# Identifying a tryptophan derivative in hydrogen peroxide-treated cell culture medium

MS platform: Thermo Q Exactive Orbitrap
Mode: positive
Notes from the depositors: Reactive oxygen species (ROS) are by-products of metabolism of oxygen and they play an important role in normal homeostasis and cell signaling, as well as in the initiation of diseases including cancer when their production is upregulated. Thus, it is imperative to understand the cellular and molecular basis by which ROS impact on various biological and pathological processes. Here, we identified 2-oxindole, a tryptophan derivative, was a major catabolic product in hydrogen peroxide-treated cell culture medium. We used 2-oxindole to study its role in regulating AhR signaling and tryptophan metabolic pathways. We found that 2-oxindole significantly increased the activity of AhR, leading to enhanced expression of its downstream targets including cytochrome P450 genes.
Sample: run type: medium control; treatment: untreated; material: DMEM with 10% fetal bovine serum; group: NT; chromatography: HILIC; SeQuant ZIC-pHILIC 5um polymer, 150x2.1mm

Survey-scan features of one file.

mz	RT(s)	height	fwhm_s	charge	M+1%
212.1495	906	5.8e4	22	-	-
157.0799	908	4.4e4	77	-	-
124.0413	913	7.0e4	15	-	-
212.1519	913	5.2e4	7	-	-
235.9123	917	8.8e4	139	-	-
142.9479	919	2.3e5	168	-	-
203.0061	919	1.0e5	222	-	-
233.9141	919	9.1e4	151	-	-
215.0156	919	7.6e4	49	-	-
212.1497	919	6.0e4	15	-	-
118.0794	919	4.2e4	58	-	-
425.0978	920	4.9e4	12	-	-
92.0711	920	4.2e4	40	-	-
124.0413	921	7.0e4	14	-	-
424.1011	921	4.1e4	12	-	-
218.9836	926	9.9e4	225	-	-
329.0534	928	5.8e4	13	-	-
311.0912	928	4.4e4	14	-	-
124.0413	930	6.4e4	17	-	-
328.0565	930	5.3e4	11	-	-
365.6779	934	5.6e4	17	2	30
139.0501	937	7.0e4	319	-	-
254.0442	937	5.1e4	21	-	-
250.0373	938	2.3e5	22	1	8
124.0412	941	6.0e4	17	-	-
212.1491	941	4.3e4	21	-	-
90.0919	948	4.0e5	61	-	-
175.1438	949	3.9e4	18	-	-
598.0673	952	9.3e4	14	-	-
212.1510	952	6.0e4	19	-	-
406.0053	952	3.7e4	12	-	-
599.0638	953	1.0e5	12	1	19
273.1548	953	1.0e5	29	1	12
212.0395	955	5.9e4	19	-	-
309.1645	959	5.8e4	55	1	14
164.1279	970	6.8e4	30	-	-
220.9247	974	8.2e4	218	-	-
124.0412	976	7.3e4	28	-	-
101.1159	988	4.0e4	41	-	-
124.0413	989	6.8e4	17	-	-
164.9298	989	6.6e4	221	-	-
185.1281	989	3.7e4	19	-	-
179.1281	994	8.6e4	24	-	-
76.0763	998	1.0e5	22	-	-
298.1864	999	3.7e4	30	-	-
357.2485	1000	6.1e4	24	-	-
189.1593	1006	2.8e5	15	1	6
124.0412	1006	8.5e4	36	-	-
217.9496	1006	6.1e4	225	-	-
212.1515	1007	5.0e4	32	-	-
201.9721	1007	3.7e4	226	-	-
202.6464	1010	7.2e4	22	-	-
250.0502	1016	8.3e4	94	-	-
212.0393	1017	5.2e4	19	-	-
100.0761	1035	9.0e4	35	-	-
116.0899	1035	4.6e4	28	-	-
135.1013	1035	3.6e4	33	-	-
117.0740	1037	2.9e5	29	1	6
97.0765	1037	4.5e4	47	-	-
133.0688	1038	8.0e4	17	-	-
116.0478	1038	6.7e4	17	-	-
155.0787	1040	6.8e4	24	-	-
177.0865	1040	6.1e4	24	-	-
117.1024	1041	5.5e4	26	-	-
138.1138	1041	4.6e4	26	-	-
117.0678	1042	4.2e5	29	1	4
70.0658	1042	2.5e5	32	1	3
121.0875	1042	3.7e4	28	-	-
133.1253	1044	8.2e4	14	-	-
124.0412	1049	9.4e4	29	-	-
212.0380	1052	4.8e4	15	-	-
227.2223	1053	1.3e5	61	-	-
212.0399	1059	3.7e4	8	-	-
189.1340	1066	4.4e4	22	-	-
216.6313	1067	1.6e5	22	2	17
164.9203	1067	6.7e4	239	-	-
161.0906	1069	4.2e4	22	-	-
165.1416	1074	4.6e4	18	-	-
72.0814	1075	1.3e5	50	-	-
84.0814	1075	5.0e4	28	-	-
162.1253	1077	1.3e5	24	1	7
212.0400	1077	3.7e4	7	-	-
252.1564	1083	1.0e5	21	-	-
123.5944	1083	8.0e4	22	-	-
247.1644	1083	4.1e4	46	-	-
123.0554	1092	1.6e5	46	1	5
186.9435	1092	3.8e4	143	-	-
124.0412	1094	9.7e4	18	-	-
122.0065	1094	8.7e4	165	-	-
162.9288	1094	5.8e4	152	-	-
203.9550	1094	3.8e4	125	-	-
128.9535	1096	3.3e5	164	-	-
255.0967	1096	2.0e5	36	-	-
96.9578	1096	5.6e4	145	-	-
120.9724	1098	5.6e4	138	-	-
193.0942	1099	3.7e4	54	-	-
250.0501	1102	8.9e4	86	-	-
202.9210	1102	4.5e4	113	-	-
240.9558	1107	3.4e4	240	-	-
84.0814	1110	1.3e5	6	-	-
124.0412	1110	8.2e4	15	-	-
212.1514	1110	5.7e4	16	-	-
137.0708	1116	2.8e5	25	1	5
147.1457	1117	4.0e4	8	-	-
147.1442	1120	1.0e5	7	-	-
124.0412	1120	9.2e4	19	-	-
397.1827	1122	3.6e4	56	-	-
147.0792	1124	1.7e5	4	-	-
212.1498	1126	8.6e4	12	-	-
147.1448	1127	2.7e5	8	-	-
235.0795	1128	3.9e4	96	-	-
147.1437	1130	2.3e5	8	-	-
130.0595	1130	1.5e5	11	-	-
212.0391	1130	1.0e5	11	-	-
147.2092	1130	8.7e4	7	-	-
130.1135	1131	1.2e5	11	-	-
147.0147	1131	7.8e4	12	-	-
337.1685	1131	3.5e4	20	-	-
147.0808	1133	2.8e5	11	1	7
212.1511	1133	1.1e5	13	-	-
209.0740	1133	7.7e4	39	1	17
228.1951	1133	4.7e4	694	-	-
148.1096	1134	1.8e5	24	-	-
267.0614	1134	5.5e4	29	-	-
359.1626	1134	3.7e4	20	-	-
101.1077	1134	3.5e4	25	-	-
366.2135	1135	1.4e5	22	-	-
293.2171	1135	1.1e5	16	1	16
210.1080	1135	8.1e4	29	-	-
251.1342	1135	6.4e4	28	-	-
112.0759	1135	6.0e4	23	-	-
331.1639	1135	5.5e4	20	-	-
214.0981	1135	5.0e4	46	-	-
315.1865	1135	4.9e4	23	-	-
292.0740	1135	4.6e4	706	-	-
136.1000	1135	4.2e4	22	-	-
582.2718	1135	3.9e4	32	-	-
289.0434	1135	3.5e4	31	-	-
226.0854	1137	1.2e5	32	-	-
199.1161	1137	1.0e5	23	-	-
315.1990	1137	4.9e4	17	-	-
137.1162	1137	4.7e4	27	-	-
337.1809	1137	3.6e4	16	-	-
130.0587	1138	1.3e5	13	-	-
212.0371	1138	8.5e4	10	-	-
199.0901	1138	4.4e4	32	-	-
84.0670	1138	4.0e4	9	-	-
191.0761	1139	3.8e5	29	1	5
154.1234	1139	1.8e5	24	-	-
85.0846	1139	1.6e5	28	-	-
177.1085	1139	1.6e5	27	-	-
267.1117	1139	8.9e4	28	-	-
266.0777	1139	5.5e4	36	-	-
249.0662	1139	3.4e4	36	-	-
212.1497	1140	9.5e4	14	-	-
154.1297	1140	5.2e4	22	-	-
194.1533	1140	3.8e4	38	-	-
353.1459	1140	3.7e4	20	-	-
289.0524	1140	3.6e4	29	-	-
600.2822	1142	8.8e4	46	1	22
155.0922	1143	6.5e4	14	-	-
225.0513	1143	5.4e4	39	-	-
170.0979	1144	4.5e4	7	-	-
231.0683	1146	5.7e4	38	-	-
102.0917	1147	1.1e5	43	-	-
99.0921	1147	1.1e5	24	-	-
147.1447	1150	2.1e5	5	-	-
212.0376	1152	6.4e4	5	-	-
406.1881	1154	1.8e5	75	2	30
128.0707	1154	1.2e5	31	-	-
124.0412	1154	9.0e4	35	-	-
252.1620	1158	5.4e4	29	-	-
175.0748	1170	5.8e4	21	-	-
125.0380	1172	1.2e5	557	-	-
176.9610	1172	3.8e4	38	-	-
142.9479	1173	8.3e4	182	-	-
220.9246	1175	4.1e4	158	-	-
175.0775	1180	2.4e5	12	-	-
212.0391	1181	6.6e4	24	-	-
175.1593	1183	2.1e5	4	-	-
124.0412	1184	9.5e4	27	-	-
182.0232	1184	3.7e4	127	-	-
175.1616	1187	2.5e5	20	-	-
228.2315	1188	3.8e4	726	-	-
237.0799	1189	3.5e4	25	-	-
180.0441	1191	1.2e5	247	-	-
185.1714	1192	2.4e5	9	-	-
139.0500	1192	5.1e4	12	-	-
176.9612	1192	3.9e4	94	-	-
254.0915	1193	7.1e4	25	-	-
186.1329	1193	6.5e4	12	-	-
419.3144	1193	5.6e4	765	-	-
166.0459	1193	4.8e4	66	-	-
217.9495	1193	4.3e4	214	-	-
219.1081	1195	3.8e5	24	1	7
166.0642	1195	6.7e4	537	-	-
172.1522	1195	4.1e4	66	-	-
184.9892	1196	7.4e4	15	-	-
185.2633	1196	5.6e4	15	-	-
130.0974	1197	4.3e5	30	1	3
197.1003	1197	4.3e5	24	1	5
116.0707	1197	3.8e5	38	-	-
185.0821	1197	2.2e5	5	-	-
386.2055	1197	1.7e5	24	1	18
219.0822	1197	1.1e5	24	1	11
396.2139	1197	9.1e4	20	-	-
186.1329	1197	8.6e4	22	-	-
238.1139	1197	6.9e4	25	-	-
212.1501	1197	6.4e4	20	-	-
70.0657	1197	6.0e4	34	-	-
146.0922	1197	4.4e4	24	-	-
264.0996	1197	4.3e4	22	-	-
158.0921	1199	2.4e5	32	-	-
207.1086	1199	1.9e5	25	-	-
229.1162	1199	1.6e5	24	-	-
229.0901	1199	5.6e4	25	-	-
359.2379	1199	3.9e4	20	-	-
165.0674	1200	5.7e4	521	-	-
140.0211	1200	3.8e4	293	-	-
185.1723	1201	3.0e5	13	-	-
177.1227	1203	1.9e5	29	-	-
124.0412	1203	9.6e4	59	-	-
187.1307	1203	9.4e4	32	-	-
139.0501	1203	6.3e4	9	-	-
166.9799	1203	3.4e4	30	-	-
184.1299	1204	3.6e5	30	-	-
138.1052	1204	1.3e5	18	-	-
122.0845	1204	1.1e5	25	-	-
167.1033	1204	1.0e5	28	-	-
212.0378	1204	7.0e4	18	-	-
253.0952	1205	3.8e4	33	-	-
127.0978	1206	1.2e5	29	-	-
112.0872	1206	8.5e4	50	-	-
136.1026	1206	6.4e4	24	-	-
175.1609	1208	4.5e5	12	-	-
121.9580	1210	4.4e4	304	-	-
175.0770	1213	2.9e5	17	1	7
185.0815	1213	1.9e5	15	-	-
197.0078	1217	3.7e4	244	-	-
212.0393	1221	5.2e4	24	-	-
175.1606	1224	2.0e5	11	-	-
212.1508	1224	5.2e4	17	-	-
185.1736	1228	7.5e4	7	-	-
175.0761	1236	1.0e5	12	-	-
142.9385	1236	7.4e4	290	-	-
175.1618	1244	6.0e4	15	-	-
240.9557	1247	3.8e4	191	-	-
122.0064	1254	1.0e5	305	-	-
124.0413	1260	8.9e4	12	-	-
133.0971	1261	4.1e4	181	-	-
235.9122	1267	6.8e4	217	-	-
212.0380	1271	5.4e4	40	-	-
233.9141	1274	7.9e4	218	-	-
145.1082	1282	8.8e4	29	-	-
118.0977	1297	4.6e4	32	-	-
157.0282	1304	3.8e4	209	-	-
212.0392	1311	5.1e4	10	-	-
124.0411	1312	9.7e4	10	-	-
143.0483	1316	3.6e4	235	-	-
300.6444	1319	3.7e5	233	-	-
146.1650	1319	5.6e4	504	-	-
212.0378	1319	5.6e4	29	-	-
141.0507	1320	3.4e5	235	1	3
124.0412	1320	9.6e4	32	-	-
116.0021	1320	6.5e4	225	-	-
301.1461	1326	8.9e4	218	-	-
320.2169	1326	3.5e4	54	-	-
212.1497	1332	4.9e4	14	-	-
212.0390	1359	5.4e4	14	-	-
121.9663	1363	3.4e4	225	-	-
250.0502	1365	1.3e5	190	-	-
124.0413	1365	9.7e4	19	-	-
198.0004	1365	7.7e4	224	-	-
139.0501	1365	6.7e4	233	-	-
212.1512	1365	5.4e4	35	-	-
137.9837	1366	1.2e5	306	-	-
197.0164	1369	1.1e5	208	-	-
297.9592	1379	3.6e4	209	-	-
406.1881	1388	2.3e5	166	1	7
157.1697	1388	1.2e5	127	-	-
212.0379	1394	5.3e4	32	-	-
174.0006	1397	3.8e4	181	-	-
193.0942	1398	5.8e4	181	-	-
374.9024	1399	3.7e4	133	-	-
212.1494	1408	4.9e4	44	-	-
164.9203	1415	1.0e5	61	-	-
164.9297	1419	4.7e4	83	-	-
124.0411	1423	8.4e4	8	-	-
397.1829	1424	4.2e4	152	-	-
406.6899	1426	7.4e4	163	-	-
181.9385	1426	5.6e4	24	1	19
96.9577	1427	8.2e4	260	-	-
124.0411	1430	8.1e4	8	-	-
182.0233	1430	4.1e4	255	-	-
100.0248	1433	4.3e4	205	-	-
119.0397	1434	2.6e5	179	-	-
124.0413	1435	7.9e4	17	-	-
120.0237	1438	7.8e4	155	-	-
204.9125	1442	6.3e4	65	-	-
212.1509	1442	4.5e4	10	-	-
263.1453	1445	6.1e4	82	-	-
78.9562	1446	3.4e4	50	-	-
128.9795	1450	2.7e5	6	-	-
140.9712	1451	2.2e5	14	-	-
144.9272	1451	2.1e5	20	-	-
186.9436	1451	1.9e5	62	1	11
120.9724	1451	1.3e5	87	-	-
203.9550	1451	8.2e4	72	-	-
132.9647	1451	5.8e4	230	-	-
600.2821	1453	2.4e5	27	1	24
202.9210	1453	2.4e5	65	-	-
162.9287	1453	1.5e5	75	-	-
226.9356	1453	9.5e4	15	-	-
180.9633	1453	9.3e4	21	-	-
206.9424	1453	8.3e4	13	-	-
136.9497	1453	5.9e4	74	-	-
270.8838	1453	5.0e4	31	-	-
184.9193	1453	4.7e4	15	-	-
236.0721	1453	3.7e4	195	-	-
250.9322	1453	3.6e4	11	-	-
128.9282	1455	2.7e5	10	-	-
308.8845	1455	7.9e4	11	-	-
583.2749	1455	6.3e4	33	-	-
226.9036	1455	4.9e4	13	-	-
186.9114	1455	4.8e4	13	-	-
352.8746	1455	4.3e4	6	-	-
215.2225	1455	4.0e4	142	-	-
256.1070	1455	3.7e4	24	-	-
312.9065	1457	6.8e4	26	-	-
286.9271	1457	5.7e4	15	-	-
334.8639	1457	4.0e4	10	-	-
310.8760	1457	3.6e4	15	-	-
166.9744	1459	9.6e4	22	-	-
187.1259	1459	6.5e4	337	-	-
209.1530	1459	5.1e4	37	-	-
176.0912	1459	4.1e4	17	-	-
358.8788	1463	5.9e4	35	-	-
612.8680	1465	2.4e5	30	-	-
274.9936	1465	2.3e5	17	-	-
675.8390	1465	2.1e5	36	-	-
128.9770	1465	1.3e5	31	-	-
128.5484	1465	8.9e4	25	-	-
253.9615	1465	8.8e4	30	-	-
129.3595	1465	8.5e4	17	-	-
226.1930	1465	8.1e4	38	-	-
157.0771	1465	6.6e4	41	-	-
279.2531	1465	5.8e4	15	-	-
517.8636	1467	3.8e5	30	-	-
844.7739	1467	3.4e5	27	-	-
147.9977	1467	2.9e5	39	-	-
466.8409	1467	2.9e5	35	-	-
770.3112	1467	2.4e5	28	-	-
812.8029	1467	1.7e5	23	-	-
448.8491	1467	1.7e5	30	-	-
709.7824	1467	1.6e5	32	-	-
896.7847	1467	1.5e5	30	-	-
340.9942	1467	1.4e5	30	-	-
129.0591	1467	1.3e5	23	-	-
613.3386	1467	1.2e5	29	-	-
169.0645	1467	1.2e5	40	-	-
848.7191	1467	1.2e5	28	-	-
689.7730	1467	1.1e5	23	-	-
128.9359	1467	1.0e5	15	-	-
976.6649	1467	1.0e5	25	-	-
549.3654	1467	9.7e4	39	-	-
276.9392	1467	6.9e4	38	-	-
296.0506	1467	6.8e4	32	-	-
381.0067	1467	6.3e4	23	-	-
656.8006	1469	3.1e5	25	-	-
519.8362	1469	2.6e5	26	-	-
854.2938	1469	2.5e5	26	2	103
413.8589	1469	2.3e5	35	-	-
832.8123	1469	1.7e5	28	-	-
398.8838	1469	1.6e5	34	-	-
897.7547	1469	1.6e5	30	-	-
888.7364	1469	1.3e5	26	-	-
762.7642	1469	1.3e5	19	-	-
444.9041	1469	1.3e5	15	-	-
444.8723	1469	1.2e5	25	-	-
781.3021	1469	1.2e5	27	-	-
519.8235	1469	1.1e5	30	-	-
582.3377	1469	9.1e4	27	-	-
186.9360	1469	7.8e4	34	-	-
78.2671	1469	5.4e4	35	-	-
81.3416	1469	4.7e4	44	-	-
210.9421	1469	4.4e4	19	-	-
665.8185	1472	4.7e5	30	-	-
234.9838	1472	4.6e5	19	-	-
801.3113	1472	4.3e5	30	2	125
528.8544	1472	4.3e5	27	-	-
168.9861	1472	4.3e5	19	-	-
948.7639	1472	3.7e5	26	-	-
833.7832	1472	3.6e5	25	-	-
707.8096	1472	3.5e5	32	-	-
342.8849	1472	3.2e5	35	-	-
791.7920	1472	3.1e5	28	1	29
999.7737	1472	3.1e5	27	-	-
718.8006	1472	3.1e5	26	-	-
790.3205	1472	3.0e5	28	2	65
875.7735	1472	2.9e5	25	-	-
